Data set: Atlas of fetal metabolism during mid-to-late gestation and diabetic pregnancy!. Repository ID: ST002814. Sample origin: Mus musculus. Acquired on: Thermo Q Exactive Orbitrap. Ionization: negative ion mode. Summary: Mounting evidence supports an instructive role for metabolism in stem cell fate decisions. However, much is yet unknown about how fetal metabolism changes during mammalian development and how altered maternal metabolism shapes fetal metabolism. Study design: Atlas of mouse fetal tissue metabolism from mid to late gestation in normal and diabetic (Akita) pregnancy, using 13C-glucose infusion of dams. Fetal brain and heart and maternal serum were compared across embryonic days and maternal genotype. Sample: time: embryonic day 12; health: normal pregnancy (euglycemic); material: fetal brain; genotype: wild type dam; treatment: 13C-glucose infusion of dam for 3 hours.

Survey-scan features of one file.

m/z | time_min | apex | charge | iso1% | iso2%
336.865 | 17.40 | 2.7e4 | - | - | -
189.957 | 17.40 | 2.1e4 | - | - | -
346.874 | 17.40 | 1.2e4 | - | - | -
282.904 | 17.40 | 1.0e4 | - | - | -
276.899 | 17.45 | 2.3e4 | - | - | -
94.982 | 17.45 | 1.1e4 | - | - | -
294.909 | 17.51 | 4.1e4 | - | - | -
224.946 | 17.51 | 1.3e4 | - | - | -
238.890 | 17.51 | 1.2e4 | - | - | -
320.888 | 17.51 | 1.1e4 | - | - | -
120.994 | 17.51 | 1.0e4 | - | - | -
304.918 | 17.51 | 9.9e3 | - | - | -
288.893 | 17.57 | 1.7e4 | - | - | -
256.914 | 17.57 | 1.1e4 | - | - | -
183.030 | 17.57 | 1.1e4 | - | - | -
222.913 | 17.62 | 9.6e4 | - | - | -
376.858 | 17.62 | 4.2e4 | - | - | -
272.017 | 17.62 | 2.9e4 | - | - | -
94.982 | 17.62 | 9.6e3 | - | - | -
180.956 | 17.68 | 1.2e5 | 1 | 14 | -
290.027 | 17.68 | 5.0e4 | - | - | -
342.870 | 17.68 | 1.9e4 | - | - | -
296.880 | 17.68 | 1.3e4 | - | - | -
138.981 | 17.68 | 1.2e4 | - | - | -
316.042 | 17.68 | 1.1e4 | - | - | -
520.805 | 17.68 | 1.1e4 | - | - | -
229.949 | 17.68 | 1.1e4 | - | - | -
107.048 | 17.68 | 1.0e4 | - | - | -
460.840 | 17.74 | 2.0e4 | - | - | -
258.946 | 17.74 | 1.5e4 | - | - | -
300.902 | 17.74 | 1.4e4 | - | - | -
312.009 | 17.80 | 6.5e4 | - | - | -
234.943 | 17.80 | 4.9e4 | - | - | -
306.895 | 17.80 | 2.6e4 | - | - | -
316.891 | 17.80 | 2.4e4 | - | - | -
206.935 | 17.80 | 1.9e4 | - | - | -
260.922 | 17.80 | 1.5e4 | - | - | -
298.938 | 17.80 | 1.5e4 | - | - | -
234.955 | 17.80 | 1.2e4 | - | - | -
332.871 | 17.80 | 1.1e4 | - | - | -
412.846 | 17.80 | 1.0e4 | - | - | -
246.928 | 17.86 | 1.3e5 | 1 | 13 | 17
312.899 | 17.86 | 6.1e4 | - | - | -
224.914 | 17.86 | 4.4e4 | - | - | -
262.906 | 17.86 | 4.1e4 | - | - | -
426.852 | 17.86 | 2.0e4 | - | - | -
247.910 | 17.86 | 1.6e4 | - | - | -
382.862 | 17.86 | 1.6e4 | - | - | -
344.850 | 17.86 | 1.3e4 | - | - | -
355.998 | 17.86 | 1.2e4 | - | - | -
227.914 | 17.86 | 9.7e3 | - | - | -
328.876 | 17.91 | 5.5e4 | - | - | -
377.980 | 17.91 | 4.4e4 | - | - | -
300.914 | 17.91 | 3.5e4 | - | - | -
264.906 | 17.91 | 3.3e4 | - | - | -
448.834 | 17.91 | 2.8e4 | - | - | -
286.920 | 17.91 | 2.1e4 | - | - | -
288.885 | 17.91 | 2.0e4 | - | - | -
146.964 | 17.91 | 1.8e4 | - | - | -
335.880 | 17.91 | 1.6e4 | - | - | -
269.210 | 17.91 | 1.2e4 | - | - | -
295.921 | 17.91 | 1.1e4 | - | - | -
386.859 | 17.91 | 1.1e4 | - | - | -
340.906 | 17.91 | 1.0e4 | - | - | -
394.847 | 17.97 | 5.3e4 | - | - | -
250.919 | 17.97 | 5.2e4 | - | - | -
418.863 | 17.97 | 5.1e4 | - | - | -
352.891 | 17.97 | 4.4e4 | - | - | -
434.839 | 17.97 | 3.8e4 | - | - | -
388.862 | 17.97 | 3.2e4 | - | - | -
370.870 | 17.97 | 3.1e4 | - | - | -
378.870 | 17.97 | 2.9e4 | - | - | -
330.878 | 17.97 | 2.7e4 | - | - | -
436.841 | 17.97 | 2.6e4 | - | - | -
524.826 | 17.97 | 2.4e4 | - | - | -
318.886 | 17.97 | 2.3e4 | - | - | -
417.972 | 17.97 | 2.1e4 | - | - | -
239.928 | 17.97 | 2.1e4 | - | - | -
184.950 | 17.97 | 2.0e4 | - | - | -
421.847 | 17.97 | 2.0e4 | - | - | -
483.943 | 17.97 | 1.8e4 | - | - | -
589.907 | 17.97 | 1.7e4 | - | - | -
454.837 | 17.97 | 1.6e4 | - | - | -
406.878 | 17.97 | 1.3e4 | - | - | -
527.969 | 17.97 | 1.2e4 | - | - | -
372.890 | 18.03 | 8.8e4 | - | - | -
303.900 | 18.03 | 8.1e4 | - | - | -
336.886 | 18.03 | 7.9e4 | - | - | -
291.893 | 18.03 | 6.8e4 | - | - | -
438.862 | 18.03 | 6.0e4 | - | - | -
344.874 | 18.03 | 5.9e4 | - | - | -
397.856 | 18.03 | 5.7e4 | - | - | -
332.898 | 18.03 | 5.5e4 | - | - | -
417.853 | 18.03 | 4.9e4 | - | - | -
311.889 | 18.03 | 4.9e4 | - | - | -
306.919 | 18.03 | 4.8e4 | - | - | -
364.870 | 18.03 | 4.7e4 | - | - | -
373.882 | 18.03 | 4.5e4 | - | - | -
478.854 | 18.03 | 4.5e4 | - | - | -
283.904 | 18.03 | 3.4e4 | - | - | -
100.972 | 18.03 | 3.4e4 | - | - | -
100.993 | 18.03 | 3.3e4 | - | - | -
313.900 | 18.03 | 2.8e4 | - | - | -
346.885 | 18.03 | 2.2e4 | - | - | -
258.907 | 18.03 | 2.0e4 | - | - | -
304.899 | 18.03 | 1.8e4 | - | - | -
562.794 | 18.03 | 1.8e4 | - | - | -
412.883 | 18.03 | 1.8e4 | - | - | -
356.882 | 18.08 | 8.5e4 | - | - | -
182.936 | 18.08 | 7.8e4 | - | - | -
409.864 | 18.08 | 6.6e4 | - | - | -
389.867 | 18.08 | 6.6e4 | - | - | -
515.827 | 18.08 | 6.5e4 | - | - | -
366.882 | 18.08 | 6.2e4 | - | - | -
462.846 | 18.08 | 6.0e4 | - | - | -
495.831 | 18.08 | 5.9e4 | 1 | 23 | -
442.849 | 18.08 | 5.8e4 | - | - | -
548.812 | 18.08 | 5.7e4 | - | - | -
450.838 | 18.08 | 5.5e4 | - | - | -
419.863 | 18.08 | 5.5e4 | - | - | -
386.878 | 18.08 | 4.8e4 | - | - | -
568.809 | 18.08 | 4.5e4 | - | - | -
503.819 | 18.08 | 3.8e4 | - | - | -
333.896 | 18.08 | 3.7e4 | - | - | -
399.867 | 18.08 | 3.7e4 | - | - | -
384.873 | 18.08 | 3.1e4 | - | - | -
470.834 | 18.08 | 3.0e4 | - | - | -
556.801 | 18.08 | 3.0e4 | - | - | -
523.815 | 18.08 | 2.7e4 | - | - | -
396.858 | 18.08 | 2.2e4 | - | - | -
555.805 | 18.08 | 2.2e4 | - | - | -
210.078 | 18.08 | 2.0e4 | - | - | -
482.822 | 18.08 | 1.9e4 | - | - | -
432.854 | 18.08 | 1.8e4 | - | - | -
661.769 | 18.08 | 1.7e4 | - | - | -
304.401 | 18.08 | 1.4e4 | - | - | -
406.867 | 18.08 | 1.3e4 | - | - | -
546.820 | 18.14 | 2.1e5 | - | - | -
505.830 | 18.14 | 8.4e4 | - | - | -
348.385 | 18.14 | 8.2e4 | - | - | -
182.971 | 18.14 | 5.8e4 | - | - | -
538.816 | 18.14 | 4.4e4 | - | - | -
558.812 | 18.14 | 3.9e4 | - | - | -
472.846 | 18.14 | 3.7e4 | - | - | -
485.834 | 18.14 | 3.6e4 | - | - | -
507.831 | 18.14 | 3.5e4 | - | - | -
441.860 | 18.14 | 3.5e4 | - | - | -
101.979 | 18.14 | 3.2e4 | - | - | -
182.945 | 18.14 | 3.0e4 | - | - | -
611.794 | 18.14 | 2.9e4 | - | - | -
682.764 | 18.14 | 2.8e4 | - | - | -
182.973 | 18.14 | 2.8e4 | - | - | -
439.859 | 18.14 | 2.7e4 | - | - | -
664.777 | 18.14 | 2.7e4 | - | - | -
184.986 | 18.14 | 2.5e4 | - | - | -
591.798 | 18.14 | 2.5e4 | - | - | -
694.756 | 18.14 | 2.2e4 | - | - | -
674.772 | 18.14 | 2.0e4 | - | - | -
578.809 | 18.14 | 1.7e4 | - | - | -
127.013 | 18.14 | 1.3e4 | - | - | -
601.799 | 18.19 | 7.3e4 | - | - | -
767.408 | 18.19 | 6.7e4 | - | - | -
666.275 | 18.19 | 6.0e4 | - | - | -
652.785 | 18.19 | 4.9e4 | - | - | -
813.727 | 18.19 | 4.6e4 | - | - | -
452.849 | 18.19 | 4.3e4 | - | - | -
686.271 | 18.19 | 4.1e4 | - | - | -
772.239 | 18.19 | 3.8e4 | - | - | -
855.719 | 18.19 | 3.4e4 | - | - | -
767.738 | 18.19 | 3.0e4 | - | - | -
576.797 | 18.19 | 2.7e4 | - | - | -
655.282 | 18.19 | 2.7e4 | - | - | -
873.704 | 18.19 | 2.6e4 | - | - | -
683.767 | 18.19 | 2.5e4 | - | - | -
704.760 | 18.19 | 2.5e4 | - | - | -
782.068 | 18.19 | 2.0e4 | - | - | -
91.636 | 18.19 | 2.0e4 | - | - | -
185.116 | 18.19 | 1.5e4 | - | - | -
399.880 | 18.19 | 1.2e4 | - | - | -
632.787 | 18.25 | 2.0e5 | 1 | 16 | -
738.750 | 18.25 | 2.0e5 | 1 | 20 | -
654.782 | 18.25 | 1.3e5 | 1 | 14 | -
791.733 | 18.25 | 1.3e5 | - | - | -
401.367 | 18.25 | 1.2e5 | - | - | -
122.950 | 18.25 | 1.2e5 | - | - | -
908.699 | 18.25 | 1.1e5 | - | - | -
844.715 | 18.25 | 9.2e4 | 1 | 25 | -
526.824 | 18.25 | 9.2e4 | - | - | -
683.434 | 18.25 | 8.6e4 | - | - | -
368.381 | 18.25 | 8.4e4 | 2 | 65 | -
707.763 | 18.25 | 8.3e4 | - | - | -
732.086 | 18.25 | 8.3e4 | - | - | -
696.768 | 18.25 | 8.0e4 | - | - | -
838.050 | 18.25 | 6.1e4 | - | - | -
983.664 | 18.25 | 6.0e4 | - | - | -
749.755 | 18.25 | 4.6e4 | - | - | -
817.391 | 18.25 | 4.1e4 | - | - | -
643.791 | 18.25 | 3.3e4 | - | - | -
648.112 | 18.25 | 3.3e4 | - | - | -
845.218 | 18.25 | 2.8e4 | 2 | 83 | -
182.977 | 18.25 | 2.7e4 | - | - | -
739.253 | 18.25 | 2.6e4 | - | - | -
878.202 | 18.25 | 2.2e4 | 2 | 94 | -
697.763 | 18.25 | 2.2e4 | - | - | -
754.745 | 18.25 | 1.9e4 | - | - | -
770.739 | 18.25 | 1.8e4 | - | - | -
771.737 | 18.31 | 1.7e5 | 1 | 24 | -
100.986 | 18.31 | 1.0e5 | - | - | -
182.987 | 18.31 | 9.6e4 | - | - | -
877.701 | 18.31 | 9.2e4 | 1 | 23 | -
789.398 | 18.31 | 8.4e4 | - | - | -
754.076 | 18.31 | 7.4e4 | - | - | -
122.969 | 18.31 | 7.2e4 | - | - | -
123.999 | 18.31 | 7.1e4 | - | - | -
760.745 | 18.31 | 6.9e4 | - | - | -
101.010 | 18.31 | 6.4e4 | - | - | -
228.955 | 18.31 | 5.9e4 | - | - | -
866.709 | 18.31 | 5.6e4 | - | - | -
613.293 | 18.31 | 5.4e4 | 2 | 118 | -
343.894 | 18.31 | 4.9e4 | - | - | -
143.030 | 18.31 | 4.7e4 | - | - | -
560.311 | 18.31 | 4.3e4 | 2 | 80 | -
100.989 | 18.31 | 3.6e4 | - | - | -
122.958 | 18.31 | 3.2e4 | - | - | -
919.689 | 18.31 | 3.0e4 | - | - | -
825.220 | 18.31 | 2.6e4 | - | - | -
184.950 | 18.31 | 2.6e4 | - | - | -
295.403 | 18.31 | 2.4e4 | - | - | -
389.875 | 18.31 | 2.4e4 | - | - | -
91.637 | 18.31 | 2.1e4 | - | - | -
188.919 | 18.31 | 2.1e4 | - | - | -
676.106 | 18.31 | 2.1e4 | - | - | -
735.742 | 18.31 | 1.5e4 | - | - | -
200.955 | 18.36 | 1.9e5 | - | - | -
268.922 | 18.36 | 1.6e5 | - | - | -
134.983 | 18.36 | 1.5e5 | - | - | -
484.847 | 18.36 | 1.5e5 | - | - | -
237.930 | 18.36 | 1.3e5 | - | - | -
802.734 | 18.36 | 1.2e5 | - | - | -
266.927 | 18.36 | 1.1e5 | - | - | -
246.940 | 18.36 | 1.1e5 | - | - | -
897.697 | 18.36 | 8.9e4 | 1 | 31 | -
187.953 | 18.36 | 8.4e4 | - | - | -
356.901 | 18.36 | 8.2e4 | - | - | -
82.973 | 18.36 | 8.0e4 | - | - | -
860.040 | 18.36 | 7.5e4 | - | - | -
147.961 | 18.36 | 7.3e4 | - | - | -
165.971 | 18.36 | 6.9e4 | - | - | -
253.925 | 18.36 | 6.8e4 | - | - | -
950.681 | 18.36 | 4.7e4 | - | - | -
81.989 | 18.36 | 4.7e4 | - | - | -
164.976 | 18.36 | 4.6e4 | - | - | -
84.989 | 18.36 | 4.4e4 | - | - | -
719.257 | 18.36 | 4.4e4 | - | - | -
580.307 | 18.36 | 4.1e4 | - | - | -
204.968 | 18.36 | 4.0e4 | - | - | -
183.023 | 18.36 | 4.0e4 | - | - | -
293.918 | 18.36 | 3.9e4 | - | - | -
590.810 | 18.36 | 3.9e4 | - | - | -
190.953 | 18.36 | 3.4e4 | - | - | -
825.053 | 18.36 | 3.3e4 | - | - | -
270.940 | 18.36 | 3.2e4 | - | - | -
168.971 | 18.36 | 3.2e4 | - | - | -
633.289 | 18.36 | 3.0e4 | 2 | 104 | -
792.237 | 18.36 | 2.7e4 | - | - | -
359.889 | 18.36 | 2.7e4 | - | - | -
213.076 | 18.36 | 2.7e4 | - | - | -
163.992 | 18.36 | 2.6e4 | - | - | -
898.199 | 18.36 | 2.5e4 | 2 | 114 | -
800.721 | 18.36 | 2.0e4 | - | - | -
165.013 | 18.36 | 1.7e4 | - | - | -
100.000 | 18.42 | 2.1e5 | - | - | -
378.883 | 18.42 | 1.2e5 | - | - | -
453.847 | 18.42 | 1.0e5 | - | - | -
314.897 | 18.42 | 8.7e4 | - | - | -
188.946 | 18.42 | 6.6e4 | - | - | -
100.957 | 18.42 | 6.2e4 | - | - | -
746.741 | 18.42 | 6.2e4 | - | - | -
178.973 | 18.42 | 5.7e4 | - | - | -
160.963 | 18.42 | 5.6e4 | - | - | -
122.955 | 18.42 | 3.8e4 | - | - | -
188.944 | 18.42 | 3.6e4 | - | - | -
131.966 | 18.42 | 3.5e4 | - | - | -
768.730 | 18.42 | 3.5e4 | - | - | -
122.984 | 18.42 | 3.4e4 | - | - | -
100.997 | 18.42 | 3.3e4 | - | - | -
822.714 | 18.42 | 3.3e4 | - | - | -
99.041 | 18.42 | 3.2e4 | - | - | -
122.946 | 18.42 | 3.2e4 | - | - | -
114.999 | 18.42 | 3.1e4 | - | - | -
140.982 | 18.42 | 3.0e4 | - | - | -
183.029 | 18.42 | 2.9e4 | - | - | -
188.926 | 18.42 | 2.9e4 | - | - | -
99.004 | 18.42 | 2.8e4 | - | - | -
256.925 | 18.42 | 2.8e4 | - | - | -
158.986 | 18.42 | 2.6e4 | - | - | -
182.897 | 18.42 | 2.5e4 | - | - | -
183.982 | 18.42 | 2.0e4 | - | - | -
122.951 | 18.47 | 1.3e5 | - | - | -
100.996 | 18.47 | 1.1e5 | - | - | -
620.778 | 18.47 | 1.1e5 | - | - | -
673.760 | 18.47 | 1.1e5 | - | - | -
122.981 | 18.47 | 8.8e4 | - | - | -
100.980 | 18.47 | 8.7e4 | - | - | -
567.797 | 18.47 | 7.8e4 | - | - | -
693.756 | 18.47 | 6.6e4 | - | - | -
182.954 | 18.47 | 6.1e4 | - | - | -
640.774 | 18.47 | 5.8e4 | - | - | -
779.724 | 18.47 | 4.5e4 | - | - | -
832.706 | 18.47 | 4.2e4 | - | - | -
100.969 | 18.47 | 3.8e4 | - | - | -
810.725 | 18.47 | 3.4e4 | - | - | -
134.971 | 18.47 | 3.4e4 | - | - | -
250.938 | 18.47 | 2.9e4 | - | - | -
140.970 | 18.47 | 2.5e4 | - | - | -
449.857 | 18.47 | 2.4e4 | - | - | -
958.669 | 18.47 | 2.2e4 | - | - | -
127.074 | 18.47 | 1.8e4 | - | - | -
456.831 | 18.53 | 2.0e5 | - | - | -
375.866 | 18.53 | 2.0e5 | - | - | -
628.765 | 18.53 | 1.8e5 | - | - | -
840.693 | 18.53 | 1.7e5 | - | - | -
522.802 | 18.53 | 1.6e5 | - | - | -
587.793 | 18.53 | 9.2e4 | - | - | -
946.656 | 18.53 | 9.1e4 | - | - | -
562.794 | 18.53 | 8.9e4 | - | - | -
461.833 | 18.53 | 3.9e4 | - | - | -
288.893 | 18.59 | 2.1e5 | - | - | -
472.804 | 18.59 | 1.2e5 | - | - | -
538.776 | 18.59 | 1.2e5 | - | - | -
328.885 | 18.59 | 4.8e4 | - | - | -
116.940 | 18.59 | 4.1e4 | - | - | -
372.875 | 18.59 | 3.7e4 | - | - | -
178.932 | 18.65 | 1.4e5 | - | - | -
222.922 | 18.65 | 1.2e5 | - | - | -
187.932 | 18.65 | 1.1e5 | - | - | -
100.973 | 18.65 | 1.0e5 | - | - | -
246.902 | 18.65 | 8.2e4 | - | - | -
266.912 | 18.65 | 4.3e4 | - | - | -
253.904 | 18.65 | 2.9e4 | - | - | -
282.901 | 18.65 | 2.4e4 | - | - | -
146.985 | 18.65 | 2.4e4 | - | - | -
238.887 | 18.65 | 1.6e4 | - | - | -
548.741 | 18.70 | 8.8e4 | - | - | -
426.804 | 18.70 | 7.7e4 | - | - | -
328.847 | 18.70 | 6.8e4 | - | - | -
216.929 | 18.70 | 6.4e4 | - | - | -
388.849 | 18.70 | 5.5e4 | - | - | -
138.956 | 18.70 | 5.3e4 | - | - | -
504.752 | 18.70 | 5.2e4 | - | - | -
306.865 | 18.70 | 4.8e4 | - | - | -
269.878 | 18.70 | 4.5e4 | - | - | -
384.813 | 18.70 | 4.5e4 | - | - | -
160.968 | 18.70 | 4.1e4 | - | - | -
404.823 | 18.76 | 1.2e5 | - | - | -
564.716 | 18.76 | 7.2e4 | - | - | -
400.787 | 18.76 | 6.7e4 | - | - | -
586.697 | 18.76 | 5.8e4 | - | - | -
602.671 | 18.76 | 5.8e4 | - | - | -
466.758 | 18.76 | 5.4e4 | - | - | -
160.939 | 18.76 | 4.4e4 | - | - | -
520.725 | 18.76 | 4.2e4 | - | - | -
138.934 | 18.76 | 4.2e4 | - | - | -
702.626 | 18.76 | 3.4e4 | - | - | -
110.023 | 18.76 | 1.7e4 | - | - | -
116.971 | 18.82 | 1.7e5 | - | - | -
442.779 | 18.82 | 1.3e5 | - | - | -
344.820 | 18.82 | 1.2e5 | - | - | -
160.924 | 18.82 | 8.7e4 | - | - | -
72.961 | 18.82 | 8.2e4 | - | - | -
580.690 | 18.82 | 7.6e4 | - | - | -
116.965 | 18.82 | 7.3e4 | - | - | -
482.732 | 18.82 | 7.1e4 | - | - | -
542.734 | 18.82 | 5.5e4 | - | - | -
680.645 | 18.82 | 4.7e4 | - | - | -
360.833 | 18.82 | 4.1e4 | - | - | -
718.599 | 18.82 | 4.0e4 | - | - | -
115.015 | 18.82 | 3.7e4 | - | - | -
116.991 | 18.82 | 3.6e4 | - | - | -
198.870 | 18.82 | 3.6e4 | - | - | -
116.947 | 18.82 | 3.5e4 | - | - | -
444.776 | 18.82 | 3.3e4 | - | - | -
134.923 | 18.82 | 2.7e4 | - | - | -
740.581 | 18.82 | 2.6e4 | - | - | -
325.844 | 18.82 | 2.6e4 | - | - | -
544.732 | 18.82 | 2.4e4 | - | - | -
276.893 | 18.82 | 2.3e4 | - | - | -
262.908 | 18.82 | 1.7e4 | - | - | -
644.687 | 18.82 | 1.7e4 | - | - | -
496.708 | 18.87 | 2.0e5 | - | - | -
238.896 | 18.87 | 1.7e5 | - | - | -
161.955 | 18.87 | 1.4e5 | - | - | -
285.852 | 18.87 | 9.6e4 | - | - | -
203.906 | 18.87 | 8.1e4 | - | - | -
244.930 | 18.87 | 7.7e4 | - | - | -
158.948 | 18.87 | 6.7e4 | - | - | -
620.707 | 18.87 | 6.1e4 | - | - | -
504.778 | 18.87 | 5.6e4 | - | - | -
284.883 | 18.87 | 5.6e4 | - | - | -
154.892 | 18.87 | 5.4e4 | - | - | -
